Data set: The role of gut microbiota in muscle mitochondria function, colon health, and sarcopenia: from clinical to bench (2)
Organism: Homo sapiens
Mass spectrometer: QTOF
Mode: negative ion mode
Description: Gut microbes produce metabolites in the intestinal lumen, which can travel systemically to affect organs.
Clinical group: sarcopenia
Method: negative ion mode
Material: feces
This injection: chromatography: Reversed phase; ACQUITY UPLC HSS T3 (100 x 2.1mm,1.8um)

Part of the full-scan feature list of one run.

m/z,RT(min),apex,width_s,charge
514.291,7.55,3.3e2,4,-
473.287,7.56,9.1e2,5,-
552.248,7.56,3.2e2,3,-
464.275,7.56,3.2e2,3,-
193.816,7.56,3.1e2,5,-
451.201,7.56,2.8e2,4,-
766.535,7.57,6.2e2,2,-
483.239,7.57,3.7e2,3,-
549.276,7.57,3.6e2,4,-
434.265,7.58,1.1e3,3,-
412.218,7.58,6.2e2,3,-
374.243,7.58,1.8e3,3,1
526.158,7.58,9.9e2,4,-
488.236,7.58,9.1e2,3,-
436.335,7.58,9.0e2,3,-
201.025,7.58,5.8e2,27,-
499.329,7.58,4.7e2,3,-
569.313,7.58,4.5e2,6,-
528.156,7.58,3.9e2,2,-
511.272,7.59,1.7e3,6,1
471.345,7.59,5.5e2,2,-
721.427,7.59,3.4e2,13,-
337.144,7.60,8.0e2,2,-
381.132,7.60,5.8e2,2,-
195.139,7.60,4.7e2,2,-
308.120,7.60,4.0e2,5,-
239.129,7.61,1.4e3,4,-
493.352,7.61,5.7e2,3,-
527.266,7.61,5.4e2,6,-
211.946,7.61,4.2e2,2,-
198.907,7.61,3.7e2,4,-
265.180,7.62,1.4e3,2,-
301.157,7.62,6.4e2,3,-
347.149,7.62,4.3e2,2,-
496.301,7.62,3.8e2,2,-
525.250,7.62,3.7e2,3,-
471.271,7.63,7.8e2,5,-
243.790,7.63,5.2e2,11,-
132.900,7.63,4.0e2,14,-
146.966,7.64,1.2e3,66,-
361.204,7.64,8.2e2,7,-
509.219,7.64,6.7e2,5,-
279.767,7.64,3.2e2,4,-
489.193,7.65,2.0e3,2,1
801.525,7.65,1.7e3,3,1
115.921,7.65,1.5e3,4,-
447.226,7.65,1.1e3,5,1
485.256,7.65,1.0e3,5,1
550.110,7.65,9.8e2,4,-
552.107,7.65,8.8e2,4,1
571.179,7.65,5.9e2,4,-
574.171,7.65,5.9e2,2,-
172.884,7.65,5.3e2,16,-
553.206,7.65,4.4e2,3,-
137.892,7.65,3.9e2,8,-
549.286,7.65,3.6e2,11,-
880.485,7.65,3.5e2,2,-
488.333,7.66,1.3e3,3,-
222.830,7.66,3.9e2,3,-
141.867,7.66,3.4e2,8,-
178.834,7.67,4.4e2,5,-
145.865,7.67,4.3e2,30,-
277.770,7.67,3.3e2,3,-
241.793,7.68,7.5e2,8,-
485.325,7.68,6.3e2,3,-
547.258,7.68,3.5e2,4,-
550.232,7.68,3.2e2,5,-
547.398,7.68,4.9e2,2,-
511.324,7.69,8.7e2,8,1
451.208,7.69,4.7e2,6,-
465.299,7.69,3.3e2,9,-
487.341,7.70,1.1e3,5,-
97.932,7.70,3.2e2,4,-
364.938,7.71,3.4e2,29,-
266.139,7.72,5.9e2,3,-
435.310,7.72,4.9e2,2,-
537.286,7.72,3.2e2,5,-
313.238,7.73,1.5e3,5,-
427.261,7.73,1.1e3,3,-
449.172,7.73,1.1e3,3,-
59.015,7.73,8.1e2,18,-
469.307,7.73,5.2e2,8,-
955.968,7.73,4.3e2,364,-
402.154,7.73,8.6e2,3,-
451.305,7.73,7.2e2,2,-
339.160,7.73,5.0e2,2,-
454.279,7.73,4.1e2,3,-
509.256,7.74,1.1e3,6,1
499.272,7.74,6.2e2,5,-
500.335,7.74,5.8e2,3,-
293.175,7.74,3.8e2,4,-
349.214,7.74,2.8e2,3,-
437.341,7.75,1.1e3,3,-
499.331,7.75,8.3e2,3,-
473.322,7.75,5.2e2,3,-
477.226,7.75,4.3e2,2,-
311.222,7.75,4.2e2,18,-
472.311,7.75,3.7e2,2,-
486.175,7.76,8.0e2,3,-
768.861,7.76,3.0e2,8,-
483.240,7.78,5.0e2,5,-
270.974,7.78,3.4e2,18,-
173.012,7.78,3.4e2,8,-
333.205,7.78,3.2e2,3,-
556.348,7.78,3.8e2,5,-
423.229,7.79,1.3e3,3,1
493.354,7.79,1.3e3,8,1
496.301,7.79,1.3e3,3,1
483.287,7.79,7.5e2,5,-
261.112,7.79,6.5e2,3,-
510.306,7.79,5.6e2,6,-
472.230,7.79,4.9e2,3,-
548.094,7.79,4.5e2,2,-
447.275,7.79,4.4e2,2,-
775.511,7.79,4.0e2,2,-
361.204,7.80,6.5e2,5,-
469.255,7.80,4.2e2,2,-
495.329,7.80,2.7e2,3,-
438.261,7.81,1.3e3,6,1
308.118,7.81,3.0e2,10,-
281.248,7.82,8.9e2,37,-
565.282,7.83,1.1e3,5,1
282.138,7.83,4.4e2,3,-
309.127,7.83,3.4e2,14,-
391.161,7.83,4.2e2,4,-
198.907,7.83,3.6e2,12,-
408.251,7.84,9.9e2,3,-
171.104,7.84,3.5e2,7,-
301.129,7.85,1.0e3,40,2
485.324,7.86,5.8e2,7,-
178.834,7.86,3.0e2,6,-
425.245,7.87,1.1e3,4,-
427.242,7.87,4.8e2,2,-
452.264,7.88,8.7e2,3,-
451.205,7.88,4.8e2,7,-
194.928,7.88,4.4e2,12,-
137.892,7.88,3.1e2,5,-
225.926,7.88,1.2e3,63,-
397.167,7.88,4.5e2,6,-
453.232,7.88,2.8e2,4,-
417.263,7.89,9.0e2,3,-
331.191,7.89,3.2e2,2,-
484.301,7.90,8.4e2,3,-
768.860,7.90,2.8e2,4,-
351.253,7.91,5.0e2,2,-
414.249,7.92,4.8e2,2,-
173.013,7.92,3.3e2,8,-
277.770,7.92,2.9e2,4,-
194.955,7.92,2.8e2,3,-
230.184,7.93,5.7e2,23,-
529.866,7.93,3.1e2,4,-
465.301,7.94,3.7e2,18,-
408.251,7.95,1.1e3,4,-
145.865,7.96,4.6e2,29,-
567.297,7.96,4.2e2,6,-
227.165,7.97,1.2e3,41,-
485.325,7.97,5.3e2,3,-
364.938,7.98,3.6e2,6,-
495.323,7.98,1.2e3,3,1
192.958,7.98,6.5e2,35,-
519.367,7.99,1.2e3,3,1
335.092,7.99,1.1e3,3,-
241.217,7.99,8.1e2,6,-
398.087,7.99,4.5e2,2,-
198.907,8.00,3.9e2,19,-
427.261,8.01,1.2e3,3,1
481.261,8.01,3.2e2,4,-
119.947,8.01,3.0e2,5,-
201.025,8.02,7.4e2,33,-
450.261,8.02,6.8e2,5,-
137.892,8.02,3.6e2,5,-
308.128,8.02,3.1e2,4,-
396.202,8.02,4.7e2,3,-
552.306,8.02,3.6e2,8,-
555.334,8.03,3.4e2,17,-
514.337,8.04,6.3e2,3,-
563.265,8.05,6.8e2,5,-
300.122,8.05,6.6e2,32,-
457.308,8.07,1.1e3,3,-
299.141,8.07,7.3e2,3,-
311.222,8.07,4.5e2,3,-
270.974,8.07,2.9e2,6,-
538.327,8.07,3.4e2,6,-
141.017,8.08,9.4e2,35,-
241.180,8.08,7.3e2,25,-
199.902,8.08,3.4e2,26,-
211.946,8.09,6.5e2,29,-
537.287,8.09,3.4e2,7,-
537.324,8.10,1.2e3,8,-
195.933,8.10,5.5e2,16,-
245.895,8.11,1.3e3,39,-
495.367,8.11,6.9e2,3,-
101.002,8.11,4.3e2,26,-
471.323,8.11,4.2e2,3,-
197.962,8.12,3.3e2,11,-
194.955,8.12,2.9e2,4,-
255.197,8.12,3.7e2,8,-
197.906,8.13,8.1e2,41,-
510.316,8.14,3.8e2,2,-
497.256,8.14,2.9e2,2,-
520.269,8.14,2.8e2,2,-
315.253,8.15,1.3e3,3,-
538.186,8.15,9.7e2,3,-
241.217,8.15,8.2e2,3,-
481.260,8.15,3.9e2,13,-
496.219,8.15,3.8e2,2,-
400.233,8.16,1.1e3,3,-
337.238,8.16,5.7e2,2,-
373.212,8.16,3.1e2,2,-
608.285,8.17,4.0e2,8,-
521.291,8.17,3.0e2,4,-
481.351,8.17,4.0e2,2,-
277.769,8.17,2.9e2,3,-
511.309,8.18,2.8e2,3,-
183.175,8.19,4.3e2,27,-
244.199,8.19,4.1e2,5,-
301.629,8.19,4.1e2,3,-
453.230,8.19,3.8e2,5,-
548.321,8.20,1.1e3,3,1
509.292,8.20,4.1e2,4,-
585.250,8.20,3.9e2,2,-
570.305,8.20,3.9e2,2,-
479.245,8.20,3.8e2,5,-
650.865,8.20,3.0e2,7,-
257.211,8.20,2.8e2,3,-
185.154,8.21,1.5e3,18,-
199.170,8.22,4.3e2,11,-
284.931,8.22,3.1e2,7,-
571.327,8.22,3.0e2,5,-
414.082,8.23,1.2e3,3,-
465.079,8.23,7.4e2,2,-
437.221,8.23,3.4e2,7,-
514.336,8.23,3.3e2,2,-
197.963,8.24,2.8e2,2,-
285.206,8.25,1.3e3,2,-
473.287,8.26,6.9e2,2,-
449.242,8.27,1.3e3,5,-
451.239,8.27,6.5e2,4,-
531.201,8.27,4.2e2,3,-
511.234,8.27,3.9e2,3,-
884.517,8.27,3.8e2,3,-
101.925,8.27,3.1e2,10,-
552.125,8.27,1.0e3,5,1
518.145,8.27,4.1e2,3,-
216.880,8.28,1.1e3,7,-
493.292,8.28,9.1e2,7,-
170.887,8.28,8.8e2,4,-
539.355,8.28,4.7e2,17,-
143.868,8.28,4.4e2,3,-
556.119,8.28,3.5e2,3,-
573.194,8.29,9.9e2,4,-
451.200,8.29,8.4e2,5,-
218.876,8.29,8.2e2,8,-
516.148,8.29,6.5e2,4,-
821.531,8.29,5.3e2,2,-
395.209,8.29,4.5e2,2,-
505.276,8.29,4.0e2,3,-
539.246,8.29,3.3e2,2,-
212.911,8.29,2.9e2,3,-
145.865,8.30,4.2e2,4,-
575.191,8.30,3.4e2,2,-
515.303,8.31,1.8e3,5,1
216.853,8.31,4.6e2,5,-
473.205,8.31,2.9e2,2,-
434.266,8.32,8.2e2,3,-
851.612,8.32,6.2e2,3,-
487.271,8.32,3.9e2,4,-
983.989,8.32,3.8e2,62,-
634.888,8.32,3.0e2,4,-
161.914,8.32,1.8e3,8,-
850.608,8.32,6.8e2,3,-
400.233,8.32,5.3e2,3,-
471.240,8.33,3.0e2,3,-
895.659,8.34,9.1e2,3,-
597.176,8.34,4.5e2,4,-
435.329,8.35,1.2e3,4,-
132.900,8.35,1.2e3,8,-
779.543,8.35,1.0e3,3,1
534.266,8.35,9.7e2,3,-
896.664,8.35,9.5e2,3,1
534.303,8.35,7.7e2,3,-
535.267,8.35,7.5e2,3,-
498.325,8.35,5.4e2,3,-
599.175,8.35,4.0e2,2,-
770.859,8.35,3.2e2,5,-
315.253,8.36,1.9e3,3,1
171.139,8.36,1.5e3,4,-
378.248,8.36,8.8e2,3,-
351.230,8.36,8.1e2,3,-
495.300,8.36,4.3e2,4,-
503.261,8.36,3.1e2,3,-
494.294,8.37,7.2e2,5,-
162.839,8.38,1.6e3,35,-
518.338,8.38,3.4e2,3,-
201.802,8.39,4.4e2,29,-
485.323,8.40,9.5e2,3,1
241.181,8.41,1.0e3,23,-
495.367,8.41,4.5e2,4,-
183.175,8.42,3.4e2,6,-
221.843,8.42,3.4e2,7,-
487.340,8.42,9.7e2,3,-
281.248,8.42,5.2e2,12,-
257.819,8.42,4.6e2,25,-
511.272,8.43,4.5e2,18,-
270.974,8.44,3.3e2,3,-
243.791,8.45,3.2e2,4,-
316.134,8.45,3.1e2,4,-
219.977,8.46,1.8e3,45,-
227.165,8.46,7.5e2,16,-
219.845,8.46,6.4e2,10,-
59.015,8.46,5.6e2,54,-
185.154,8.47,1.8e3,16,-
555.333,8.47,3.3e2,8,-
308.136,8.47,3.2e2,5,-
197.190,8.47,2.9e2,3,-
422.266,8.47,9.8e2,4,-
527.335,8.47,5.7e2,3,-
433.331,8.47,5.5e2,4,-
300.121,8.47,4.7e2,19,-
452.276,8.48,1.8e3,4,1
295.227,8.48,5.3e2,3,-
284.931,8.48,3.5e2,13,-
449.326,8.49,1.1e3,4,1
485.302,8.49,4.1e2,3,-
255.821,8.49,4.0e2,27,-
513.323,8.49,3.8e2,3,-
512.320,8.50,4.0e2,3,-
495.366,8.50,3.4e2,2,-
198.907,8.50,3.2e2,15,-
225.926,8.51,8.4e2,44,-
516.306,8.51,4.8e2,4,-
195.933,8.51,4.0e2,32,-
211.946,8.51,3.9e2,12,-
170.887,8.52,4.7e2,39,-
446.227,8.52,4.7e2,2,-
222.952,8.52,8.3e2,39,-
216.880,8.52,7.6e2,38,-
244.199,8.52,5.7e2,17,-
550.290,8.52,3.4e2,17,-
192.958,8.54,4.6e2,37,-
210.949,8.54,4.0e2,13,-
102.924,8.55,3.6e2,10,-
179.071,8.56,6.1e2,3,-
453.156,8.56,4.1e2,2,-
498.061,8.56,4.0e2,2,-
333.206,8.57,6.5e2,4,-
496.062,8.57,4.9e2,2,-
396.201,8.57,4.6e2,4,-
567.297,8.57,4.4e2,4,-
465.231,8.57,3.0e2,6,-
380.207,8.58,3.7e2,3,-
243.791,8.60,2.8e2,3,-
479.246,8.61,1.6e3,5,1
415.280,8.62,1.2e3,3,-
197.906,8.63,7.5e2,41,-
495.367,8.63,4.5e2,4,-
114.949,8.64,3.5e2,8,-
448.282,8.65,5.2e2,3,-
514.336,8.66,1.4e3,3,1
487.317,8.66,6.9e2,3,-
511.362,8.66,5.5e2,2,-
201.025,8.66,5.4e2,46,-
565.334,8.66,3.6e2,2,-
423.180,8.66,4.3e2,2,-
510.235,8.68,3.2e2,2,-
552.202,8.69,1.7e3,3,1
537.254,8.69,1.1e3,4,-
255.232,8.69,9.2e2,3,-
905.560,8.69,6.7e2,2,-
197.190,8.69,3.5e2,21,-
300.122,8.70,3.4e2,5,-
455.246,8.72,1.2e3,5,1
367.157,8.72,6.1e2,6,-
271.227,8.73,1.4e3,6,-
245.895,8.73,1.1e3,40,-
373.274,8.74,4.0e2,4,-
101.002,8.75,4.5e2,35,-
172.884,8.75,3.5e2,11,-
497.291,8.75,3.5e2,4,-
218.876,8.76,4.4e2,43,-
557.319,8.76,4.0e2,3,-
311.222,8.77,1.1e3,4,-
554.343,8.77,4.3e2,3,-
513.324,8.77,3.7e2,5,-
60.988,8.77,3.6e2,27,-
119.947,8.79,2.9e2,4,-
467.245,8.80,1.7e3,6,1
423.180,8.80,5.3e2,3,-
451.200,8.80,5.2e2,10,-
239.067,8.81,1.5e3,5,-
500.190,8.81,1.0e3,3,1
483.310,8.81,6.6e2,3,-
269.211,8.83,9.9e2,4,-
511.272,8.84,6.2e2,6,-
284.931,8.86,4.1e2,19,-
211.946,8.86,3.9e2,20,-
373.274,8.87,6.4e2,4,-
210.949,8.88,4.6e2,19,-
331.203,8.89,6.7e2,2,-
351.253,8.89,4.2e2,2,-
